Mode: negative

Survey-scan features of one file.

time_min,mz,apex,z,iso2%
17.69,182.995,1.8e1,-,-
17.70,132.906,9.2e0,-,-
17.71,807.635,2.7e1,-,-
17.71,700.488,2.1e1,-,-
17.71,150.891,1.9e1,-,-
17.71,225.804,1.1e1,-,-
17.71,495.335,1.0e1,-,-
17.71,767.501,8.1e0,-,-
17.71,198.835,8.1e0,-,-
17.71,722.532,5.1e0,-,-
17.72,137.891,1.2e1,-,-
17.72,820.579,7.1e0,-,-
17.72,692.542,2.0e1,-,-
17.72,573.434,1.3e1,-,-
17.73,901.679,1.7e1,-,-
17.73,765.590,1.7e1,-,-
17.73,572.440,1.5e1,-,-
17.73,145.925,1.4e1,-,-
17.73,761.635,1.1e1,-,-
17.74,925.235,2.1e1,-,-
17.74,102.935,1.7e1,-,-
17.74,714.174,8.1e0,-,-
17.74,725.523,6.1e0,-,-
17.76,406.271,3.2e1,-,-
17.76,685.493,1.3e1,-,-
17.76,793.650,8.1e0,-,-
17.77,695.542,3.2e1,-,-
17.77,135.893,3.0e1,-,-
17.77,1015.597,1.1e1,-,-
17.77,693.541,9.1e0,-,-
17.78,120.898,9.1e0,-,-
17.78,437.338,1.3e1,-,-
17.78,264.162,9.3e0,-,-
17.83,836.500,2.5e1,-,-
17.88,308.696,2.0e1,-,-
17.88,633.521,1.6e1,-,-
17.89,358.720,3.0e1,-,-
17.89,190.834,3.3e1,-,-
17.89,120.899,1.4e1,-,-
17.90,181.843,2.3e1,-,-
17.90,521.652,2.1e1,-,-
17.90,124.891,2.0e1,-,-
17.90,130.877,1.9e1,-,-
17.92,137.010,3.2e1,-,-
17.92,135.902,2.8e1,-,-
17.92,138.871,2.7e1,-,-
17.93,136.870,3.3e1,-,-
17.93,112.985,3.1e1,-,-
17.93,404.717,2.8e1,-,-
17.93,344.870,1.9e1,-,-
17.94,424.778,3.2e1,1,-
17.94,180.853,2.3e1,-,-
17.94,182.853,1.6e1,-,-
17.94,880.497,1.5e1,-,-
17.94,486.690,2.1e1,-,-
17.94,675.588,1.5e1,-,-
17.94,425.685,1.2e1,-,-
17.95,138.909,2.5e1,-,-
17.95,538.710,1.8e1,-,-
17.95,691.621,1.7e1,-,-
17.95,344.861,1.5e1,-,-
17.96,414.756,3.2e1,-,-
17.96,170.874,2.7e1,-,-
17.96,129.937,1.4e1,-,-
17.97,558.677,3.0e1,-,-
17.97,566.708,3.0e1,-,-
17.97,650.643,2.9e1,-,-
17.97,755.578,2.5e1,-,-
17.98,699.622,2.9e1,-,-
17.98,335.793,2.3e1,-,-
17.98,347.798,2.0e1,-,-
17.99,190.876,2.6e1,-,-
17.99,492.715,2.2e1,-,-
17.99,663.630,1.6e1,-,-
18.00,508.722,2.9e1,-,-
18.00,685.615,2.3e1,-,-
18.00,644.634,2.2e1,-,-
18.00,129.883,2.1e1,-,-
18.00,657.661,1.7e1,-,-
18.00,178.863,1.4e1,-,-
18.01,683.647,2.3e1,-,-
18.01,613.710,2.3e1,-,-
18.01,639.653,2.2e1,-,-
18.01,670.612,8.3e0,-,-
18.01,739.577,8.2e0,-,-
18.02,642.641,2.9e1,-,-
18.02,730.596,2.7e1,-,-
18.02,757.549,2.3e1,-,-
18.02,661.621,2.1e1,-,-
18.02,455.786,1.8e1,-,-
18.02,512.723,1.6e1,-,-
18.02,543.702,1.3e1,-,-
18.03,436.725,1.4e1,-,-
18.04,456.750,1.6e1,-,-
18.04,425.784,1.4e1,-,-
18.04,289.802,1.2e1,-,-
18.05,673.640,2.3e1,-,-
18.05,629.632,1.6e1,-,-
18.05,324.765,1.5e1,-,-
18.05,188.933,1.4e1,-,-
18.05,712.588,1.3e1,-,-
18.05,100.952,1.2e1,-,-
18.05,599.705,1.8e1,-,-
18.05,948.469,8.1e0,-,-
18.06,379.786,3.1e1,-,-
18.06,467.765,2.0e1,-,-
18.06,347.795,1.9e1,-,-
18.06,252.832,1.7e1,-,-
18.06,135.903,1.6e1,-,-
18.06,597.626,1.0e1,-,-
18.06,506.731,8.7e0,-,-
18.07,568.709,2.8e1,-,-
18.07,566.708,2.6e1,-,-
18.07,554.710,2.1e1,-,-
18.07,260.866,1.5e1,-,-
18.07,208.846,1.4e1,-,-
18.07,114.945,8.1e0,-,-
18.08,129.884,1.6e1,-,-
18.08,703.632,1.3e1,-,-
18.08,621.642,1.1e1,-,-
18.08,727.604,6.1e0,-,-
18.09,772.565,8.1e0,-,-
18.09,817.550,7.1e0,-,-
18.10,515.681,1.2e1,-,-
18.10,146.889,1.1e1,-,-
18.11,470.797,1.1e1,-,-
18.11,387.787,1.0e1,-,-
18.11,641.638,1.0e1,-,-
18.12,459.742,2.0e1,-,-
18.12,215.866,1.4e1,-,-
18.12,134.870,1.0e1,-,-
18.14,174.876,3.2e1,-,-
18.14,145.879,8.5e0,-,-
18.15,129.880,1.5e1,-,-
18.15,816.545,8.1e0,-,-
18.15,539.712,8.1e0,-,-
18.16,613.653,1.2e1,-,-
18.17,278.856,1.3e1,-,-
18.17,130.892,1.0e1,-,-
18.17,197.898,8.1e0,-,-
18.17,100.930,8.1e0,-,-
18.17,603.667,7.1e0,-,-
18.17,684.634,7.1e0,-,-
18.19,605.661,1.1e1,-,-
18.19,346.791,8.1e0,-,-
18.19,681.621,7.1e0,-,-
18.19,462.798,6.1e0,-,-
18.20,152.895,2.5e1,-,-
18.20,615.716,1.6e1,-,-
18.20,186.870,9.1e0,-,-
18.20,560.708,8.1e0,-,-
18.20,622.647,5.1e0,-,-
18.20,612.676,4.1e0,-,-
18.20,170.863,3.0e0,-,-
18.21,498.718,8.1e0,-,-
18.21,100.946,8.0e0,-,-
18.21,465.709,5.1e0,-,-
18.22,129.883,1.6e1,-,-
18.22,294.847,1.1e1,-,-
18.22,160.895,5.1e0,-,-
18.22,130.895,7.1e0,-,-
18.22,535.717,4.6e0,-,-
18.23,174.880,2.9e1,-,-
18.24,654.662,1.1e1,-,-
18.25,152.898,1.9e1,-,-
18.25,541.718,1.5e1,-,-
18.25,100.933,1.4e1,-,-
18.25,555.710,6.1e0,-,-
18.25,103.952,6.1e0,-,-
18.26,180.899,1.5e1,-,-
18.26,318.763,6.1e0,-,-
18.26,465.778,6.1e0,-,-
18.26,683.637,5.1e0,-,-
18.26,267.845,4.1e0,-,-
18.27,117.936,1.0e1,-,-
18.27,216.875,6.1e0,-,-
18.27,159.893,7.1e0,-,-
18.27,118.994,6.2e0,-,-
18.27,675.581,3.0e0,-,-
18.28,420.792,1.5e1,-,-
18.29,687.645,8.1e0,-,-
18.29,207.832,4.1e0,-,-
18.29,500.783,4.1e0,-,-
18.29,645.653,3.0e0,-,-
18.30,685.582,8.1e0,-,-
18.30,101.947,7.1e0,-,-
18.31,469.785,2.0e1,-,-
18.31,424.788,1.3e1,-,-
18.32,435.724,6.2e0,-,-
18.32,788.564,5.5e0,-,-
18.33,364.806,1.5e1,-,-
18.33,599.711,7.1e0,-,-
18.33,296.840,4.1e0,-,-
18.33,262.861,3.1e1,-,-
18.33,379.789,1.7e1,-,-
18.33,171.882,7.1e0,-,-
18.33,521.698,6.5e0,-,-
18.35,162.980,9.1e0,-,-
18.35,165.910,5.2e0,-,-
18.35,398.748,3.0e0,-,-
